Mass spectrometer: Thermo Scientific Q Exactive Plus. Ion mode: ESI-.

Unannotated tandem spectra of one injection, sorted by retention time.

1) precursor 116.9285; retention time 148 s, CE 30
large: 97.442, 97.437, 68.513, 68.509 | medium: 103.913, 95.513, 88.126, 65.013, 61.214, 56.456

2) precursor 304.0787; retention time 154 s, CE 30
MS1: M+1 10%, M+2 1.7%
large: 61.988

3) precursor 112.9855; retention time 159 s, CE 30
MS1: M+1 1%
large: 103.254, 89.567, 85.025, 82.951, 66.798

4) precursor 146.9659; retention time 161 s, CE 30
large: 61.988 | small: 102.949, 99.009

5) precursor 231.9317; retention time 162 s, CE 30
large: 164.072 | medium: 147.045 | small: 187.942, 175.942, 115.920, 99.926, 72.009

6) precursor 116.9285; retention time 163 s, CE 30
large: 105.181, 95.508, 62.159, 57.428, 54.354

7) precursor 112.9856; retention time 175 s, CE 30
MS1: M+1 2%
large: 97.438, 69.181, 65.854 | medium: 69.092, 67.717, 50.698

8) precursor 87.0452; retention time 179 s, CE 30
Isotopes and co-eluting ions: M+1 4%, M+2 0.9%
large: 87.045 | medium: 75.186, 70.376

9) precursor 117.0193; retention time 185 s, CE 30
large: 83.669, 57.240, 57.107

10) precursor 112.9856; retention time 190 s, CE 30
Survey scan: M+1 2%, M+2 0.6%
large: 85.879, 76.643, 65.753

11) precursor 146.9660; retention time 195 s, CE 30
large: 102.948, 61.988 | medium: 87.925 | small: 137.014, 125.866, 123.946, 90.933, 58.959

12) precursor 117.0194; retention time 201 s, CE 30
large: 107.157, 97.887, 87.599, 86.413, 70.436, 61.339, 56.621

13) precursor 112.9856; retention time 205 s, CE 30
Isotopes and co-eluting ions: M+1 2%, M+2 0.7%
large: 103.412, 99.043, 81.143, 58.559, 58.084, 56.397, 53.688

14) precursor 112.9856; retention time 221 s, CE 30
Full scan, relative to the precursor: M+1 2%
large: 92.873, 83.656, 55.129, 52.158

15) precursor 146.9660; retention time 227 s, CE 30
large: 61.988 | medium: 102.949 | small: 123.947, 90.933, 87.925, 71.014, 69.088, 58.959

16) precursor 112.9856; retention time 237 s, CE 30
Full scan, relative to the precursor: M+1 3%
large: 67.264, 58.516

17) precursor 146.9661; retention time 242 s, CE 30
large: 61.988 | medium: 102.949 | small: 117.932, 87.925, 58.959

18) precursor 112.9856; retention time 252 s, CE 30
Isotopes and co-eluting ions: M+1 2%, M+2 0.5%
large: 86.804, 77.607, 63.234, 50.982

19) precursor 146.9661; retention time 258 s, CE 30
large: 61.988 | medium: 102.949 | small: 87.925

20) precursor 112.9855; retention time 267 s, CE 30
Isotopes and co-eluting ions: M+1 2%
large: 103.690, 94.515, 75.789, 52.295

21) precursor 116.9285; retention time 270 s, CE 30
large: 89.651, 57.667, 55.067

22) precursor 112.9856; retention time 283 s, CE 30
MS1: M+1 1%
large: 103.303, 99.463, 90.582, 63.696

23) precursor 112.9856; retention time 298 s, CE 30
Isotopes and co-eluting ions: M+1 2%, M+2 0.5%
large: 97.440, 70.559, 56.839

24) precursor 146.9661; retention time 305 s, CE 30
large: 61.988 | medium: 102.948 | small: 87.925

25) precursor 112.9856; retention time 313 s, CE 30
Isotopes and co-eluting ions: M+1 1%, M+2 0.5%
large: 69.960, 63.787, 57.145, 53.356, 51.366

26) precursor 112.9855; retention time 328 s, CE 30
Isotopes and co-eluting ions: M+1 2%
large: 107.392, 97.441, 74.111, 68.803, 68.800, 60.623, 58.955

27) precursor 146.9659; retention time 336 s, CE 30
large: 61.988 | medium: 102.949 | small: 87.925

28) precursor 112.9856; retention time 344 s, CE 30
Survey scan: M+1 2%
large: 90.507, 89.760, 80.325, 70.415

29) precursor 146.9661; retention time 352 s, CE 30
large: 61.988 | medium: 102.949 | small: 87.925

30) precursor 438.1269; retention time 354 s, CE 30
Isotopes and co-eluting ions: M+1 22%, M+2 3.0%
large: 61.988

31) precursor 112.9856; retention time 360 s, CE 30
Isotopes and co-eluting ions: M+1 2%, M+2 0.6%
large: 90.727, 85.531

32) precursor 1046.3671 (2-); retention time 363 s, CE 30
large: 1046.367 | medium: 1055.370, 965.345, 893.329 | small: 1698.538, 1493.490, 1056.374, 1037.350, 965.834, 894.325, 875.314, 659.203, 613.266, 589.884, 293.088, 233.066, 215.054, 203.055

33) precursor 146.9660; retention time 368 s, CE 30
large: 61.988 | medium: 102.948 | small: 87.925

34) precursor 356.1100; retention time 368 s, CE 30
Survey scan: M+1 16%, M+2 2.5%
large: 297.110, 295.094, 281.115, 265.119, 179.083, 165.067, 101.024 | medium: 314.115, 267.099, 223.074, 168.877, 65.982

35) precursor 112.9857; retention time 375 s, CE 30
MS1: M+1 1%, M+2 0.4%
large: 97.437, 75.404, 64.051, 62.863, 61.864, 60.567

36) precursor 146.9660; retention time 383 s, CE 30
large: 61.988 | medium: 102.948 | small: 87.925

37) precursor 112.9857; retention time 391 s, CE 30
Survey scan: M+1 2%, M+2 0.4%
large: 95.318, 88.908, 83.893, 83.053, 78.407, 55.544

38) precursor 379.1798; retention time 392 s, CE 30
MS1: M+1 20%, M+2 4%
large: 379.179 | small: 361.167, 150.190, 96.960, 61.988, 54.053

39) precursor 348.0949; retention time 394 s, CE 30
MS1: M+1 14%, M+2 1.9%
large: 61.988 | small: 68.410

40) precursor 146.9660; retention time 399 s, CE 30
large: 61.988 | medium: 102.948 | small: 87.925

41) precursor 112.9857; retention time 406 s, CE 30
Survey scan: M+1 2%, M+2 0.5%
large: 97.441, 87.480, 69.281, 69.278, 60.355, 54.033

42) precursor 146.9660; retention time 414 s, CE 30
large: 61.988 | small: 102.949

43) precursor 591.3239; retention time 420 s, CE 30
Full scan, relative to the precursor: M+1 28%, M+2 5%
large: 577.787, 164.161, 68.921, 68.918 | medium: 379.308, 88.097, 62.025

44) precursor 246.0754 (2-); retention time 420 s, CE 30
large: 246.075, 96.960 | medium: 395.190, 202.087, 184.076, 97.438, 67.780 | small: 327.478, 229.144, 111.032, 98.024, 67.784, 61.988

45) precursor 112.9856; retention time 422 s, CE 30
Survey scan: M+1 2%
large: 93.915, 83.888, 61.852

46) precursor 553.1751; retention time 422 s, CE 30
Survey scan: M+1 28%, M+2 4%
large: 553.175, 96.960 | small: 473.218

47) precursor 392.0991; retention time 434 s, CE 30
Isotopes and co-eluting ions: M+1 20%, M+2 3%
large: 61.988

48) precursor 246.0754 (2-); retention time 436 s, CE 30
large: 246.075, 96.960 | medium: 395.191 | small: 97.437, 68.417

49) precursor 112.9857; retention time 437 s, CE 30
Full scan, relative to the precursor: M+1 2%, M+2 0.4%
large: 97.439, 86.037, 60.426, 59.035, 56.737

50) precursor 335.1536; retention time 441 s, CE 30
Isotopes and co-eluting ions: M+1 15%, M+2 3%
large: 335.153 | small: 211.066, 130.096, 96.961, 80.025

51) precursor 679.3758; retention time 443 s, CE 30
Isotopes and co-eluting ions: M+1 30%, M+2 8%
large: 517.000, 202.873, 140.148, 103.139, 61.988, 60.068

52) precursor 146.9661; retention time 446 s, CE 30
large: 61.988 | medium: 102.949 | small: 87.925

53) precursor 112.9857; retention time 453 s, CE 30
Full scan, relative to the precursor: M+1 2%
large: 101.463, 50.177

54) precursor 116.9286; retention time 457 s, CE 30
large: 72.769, 71.735

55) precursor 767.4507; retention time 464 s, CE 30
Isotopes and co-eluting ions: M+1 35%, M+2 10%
large: 476.306, 370.712, 277.836, 61.988

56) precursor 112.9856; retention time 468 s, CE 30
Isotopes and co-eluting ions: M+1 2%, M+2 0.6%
large: 97.439, 68.199, 68.195 | medium: 78.087, 59.116

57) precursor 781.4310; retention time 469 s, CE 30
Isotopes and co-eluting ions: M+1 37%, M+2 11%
large: 487.988, 363.388, 341.747, 207.177, 153.134, 151.104, 149.958

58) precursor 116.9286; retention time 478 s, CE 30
large: 111.791, 86.599, 76.528, 65.479, 64.716

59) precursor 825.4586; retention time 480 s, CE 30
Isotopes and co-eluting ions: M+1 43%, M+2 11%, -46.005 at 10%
large: 360.287, 307.858, 275.974, 222.852, 173.895, 168.137, 124.967, 78.890

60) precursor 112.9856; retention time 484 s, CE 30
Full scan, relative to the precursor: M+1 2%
large: 78.287, 72.072, 66.807, 64.256

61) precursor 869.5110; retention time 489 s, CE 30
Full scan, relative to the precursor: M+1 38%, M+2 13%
large: 772.357, 424.366, 155.850, 124.983, 120.918, 101.119, 76.037

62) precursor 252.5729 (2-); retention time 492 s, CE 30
large: 262.112, 252.573, 79.957 | medium: 68.247 | small: 425.189, 263.115, 243.033, 103.920, 97.441

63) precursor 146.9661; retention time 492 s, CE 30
large: 61.988 | medium: 102.949 | small: 87.925

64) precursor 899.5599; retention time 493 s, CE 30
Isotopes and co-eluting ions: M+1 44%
large: 720.344, 710.008, 692.383, 258.293, 236.982, 126.044, 89.020, 86.912

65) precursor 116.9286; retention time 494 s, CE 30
large: 87.017, 76.024, 75.578

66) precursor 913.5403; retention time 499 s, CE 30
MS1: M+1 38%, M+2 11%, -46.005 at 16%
large: 772.235, 593.733, 407.984, 327.610, 157.208, 134.311, 100.238, 70.619

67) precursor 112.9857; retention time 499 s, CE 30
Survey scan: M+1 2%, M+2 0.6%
large: 60.788, 52.052

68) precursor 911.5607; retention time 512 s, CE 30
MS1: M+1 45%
large: 911.557 | small: 827.155, 772.153, 310.130, 301.859, 222.814, 105.056, 101.024, 87.867, 72.993

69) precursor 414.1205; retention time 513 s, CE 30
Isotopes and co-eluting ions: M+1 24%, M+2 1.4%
large: 414.122, 165.056, 124.007, 84.009 | medium: 135.046, 79.957, 61.988 | small: 329.105, 226.266, 161.809, 130.089, 99.030

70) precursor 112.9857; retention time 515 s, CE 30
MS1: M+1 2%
large: 108.460, 97.439, 66.177, 60.264, 50.879

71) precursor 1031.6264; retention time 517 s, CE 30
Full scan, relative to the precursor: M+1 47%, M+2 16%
large: 931.225, 772.591, 488.304, 217.174

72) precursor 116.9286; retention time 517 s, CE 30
large: 64.149, 60.412

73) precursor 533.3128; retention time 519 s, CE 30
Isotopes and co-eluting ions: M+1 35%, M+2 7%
large: 533.313 | small: 381.246, 369.712, 161.099, 71.050

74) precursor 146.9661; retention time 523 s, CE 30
large: 61.988 | medium: 102.949
